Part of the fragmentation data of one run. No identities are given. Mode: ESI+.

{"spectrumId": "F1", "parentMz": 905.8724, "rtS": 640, "MZ": [575.502, 576.505, 577.516, 578.520, 602.522, 603.526, 604.533, 605.545, 606.549, 607.558, 608.563, 631.561, 632.566, 888.799], "I": [138, 278, 259, 379, 146, 445, 652, 730, 999, 384, 398, 352, 608, 194]}

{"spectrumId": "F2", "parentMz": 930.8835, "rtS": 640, "MZ": [600.507, 601.516, 602.522, 603.527, 604.538, 605.543, 628.536, 629.545, 630.553, 631.561, 632.570, 633.574, 657.573, 913.811], "I": [177, 494, 280, 440, 147, 186, 142, 292, 498, 999, 513, 824, 206, 597]}

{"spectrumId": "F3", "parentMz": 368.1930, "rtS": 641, "MZ": [88.118, 102.122, 211.149, 233.231], "I": [999, 221, 318, 335]}

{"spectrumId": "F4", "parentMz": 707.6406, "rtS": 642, "MZ": [59.062, 59.069, 59.077, 275.266, 383.376, 384.363, 384.383, 385.366, 606.399, 707.646], "I": [128, 16, 26, 41, 65, 82, 247, 253, 82, 999]}

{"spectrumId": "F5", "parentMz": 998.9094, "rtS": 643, "MZ": [88.114, 100.114, 933.798, 938.724, 963.875, 980.790, 981.825, 995.779, 998.906], "I": [106, 25, 50, 5, 7, 6, 6, 6, 999]}

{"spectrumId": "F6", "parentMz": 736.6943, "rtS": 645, "MZ": [88.077, 88.114, 179.002, 184.076, 369.340, 431.283, 431.302, 433.257, 701.569, 701.603, 719.601, 719.741, 734.282, 736.696], "I": [40, 596, 90, 64, 38, 149, 43, 33, 261, 73, 32, 35, 32, 999]}

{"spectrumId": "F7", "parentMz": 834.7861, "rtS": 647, "MZ": [184.071, 533.501, 535.510, 537.522, 547.475, 561.524, 563.531, 565.548, 575.503, 577.515, 589.555, 774.579, 817.757, 834.792], "I": [106, 29, 65, 999, 43, 636, 88, 60, 210, 68, 73, 36, 90, 659]}

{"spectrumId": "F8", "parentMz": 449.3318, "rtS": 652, "MZ": [59.064, 84.084, 88.115, 88.123, 102.130, 103.131, 279.148, 328.944, 366.196, 366.215, 449.334], "I": [735, 87, 168, 51, 307, 87, 68, 99, 52, 52, 999]}

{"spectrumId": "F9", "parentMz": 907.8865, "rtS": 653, "MZ": [59.063, 577.517, 578.522, 579.532, 580.536, 604.532, 605.547, 606.550, 607.560, 608.567, 609.573, 610.575, 633.575, 634.585], "I": [297, 492, 747, 153, 161, 45, 323, 653, 439, 854, 73, 67, 543, 999]}

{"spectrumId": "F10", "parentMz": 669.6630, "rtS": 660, "MZ": [147.117, 161.133, 369.351, 370.356], "I": [23, 24, 714, 999]}

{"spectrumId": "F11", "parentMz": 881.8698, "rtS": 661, "MZ": [524.474, 551.503, 552.507, 579.535, 580.538, 593.546, 594.555, 607.564, 608.569, 636.599], "I": [27, 152, 252, 504, 999, 22, 42, 422, 876, 35]}

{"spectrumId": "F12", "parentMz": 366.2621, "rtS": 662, "MZ": [88.115, 201.045, 279.094, 279.185, 325.161], "I": [487, 123, 999, 24, 21]}

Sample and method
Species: Mus musculus
Health: control
Genotype: db/m
Material: plasma
Enos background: +/+
Title: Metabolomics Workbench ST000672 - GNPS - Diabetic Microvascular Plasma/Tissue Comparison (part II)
